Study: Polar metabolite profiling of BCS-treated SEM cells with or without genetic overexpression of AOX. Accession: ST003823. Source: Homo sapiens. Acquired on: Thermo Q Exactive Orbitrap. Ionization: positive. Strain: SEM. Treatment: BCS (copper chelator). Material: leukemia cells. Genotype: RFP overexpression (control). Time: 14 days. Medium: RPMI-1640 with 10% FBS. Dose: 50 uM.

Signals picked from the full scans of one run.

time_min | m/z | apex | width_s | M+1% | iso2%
3.65 | 131.033 | 1.2e5 | 9 | - | -
3.65 | 385.047 | 1.1e5 | 25 | - | -
3.65 | 235.007 | 1.1e5 | 9 | - | -
3.65 | 194.084 | 1.0e5 | 47 | - | -
3.65 | 377.143 | 6.3e4 | 16 | - | -
3.65 | 368.423 | 6.1e4 | 137 | - | -
3.65 | 175.144 | 4.8e4 | 28 | - | -
3.65 | 302.049 | 4.5e4 | 7 | - | -
3.65 | 81.044 | 4.3e4 | 25 | - | -
3.65 | 730.015 | 4.2e4 | 16 | - | -
3.65 | 788.662 | 4.1e4 | 28 | - | -
3.65 | 291.252 | 4.0e4 | 21 | - | -
3.68 | 150.054 | 1.6e5 | 15 | - | -
3.68 | 533.993 | 7.5e4 | 9 | - | -
3.68 | 141.065 | 7.2e4 | 85 | - | -
3.68 | 538.163 | 4.3e4 | 24 | - | -
3.68 | 270.115 | 4.2e4 | 25 | - | -
3.70 | 113.071 | 3.0e5 | 15 | - | -
3.70 | 168.065 | 2.5e5 | 13 | - | -
3.70 | 242.283 | 9.6e4 | 32 | - | -
3.70 | 164.055 | 7.1e4 | 12 | - | -
3.70 | 509.921 | 5.9e4 | 16 | - | -
3.70 | 758.211 | 4.7e4 | 53 | - | -
3.70 | 204.122 | 4.2e4 | 10 | - | -
3.70 | 368.262 | 3.5e4 | 12 | - | -
3.70 | 211.132 | 3.4e4 | 13 | - | -
3.73 | 487.003 | 2.8e5 | 37 | 28 | -
3.73 | 412.934 | 1.8e5 | 59 | - | -
3.73 | 119.085 | 4.4e4 | 38 | - | -
3.75 | 720.583 | 3.8e4 | 18 | - | -
3.78 | 118.122 | 1.5e5 | 25 | - | -
3.78 | 164.091 | 4.8e4 | 15 | - | -
3.78 | 294.226 | 3.8e4 | 9 | - | -
3.80 | 233.157 | 2.4e5 | 25 | - | -
3.80 | 226.074 | 1.3e5 | 19 | - | -
3.80 | 442.910 | 7.0e4 | 62 | - | -
3.80 | 445.734 | 5.7e4 | 9 | - | -
3.80 | 186.076 | 4.3e4 | 9 | - | -
3.82 | 445.950 | 5.3e5 | 62 | - | -
3.82 | 137.096 | 4.3e4 | 63 | - | -
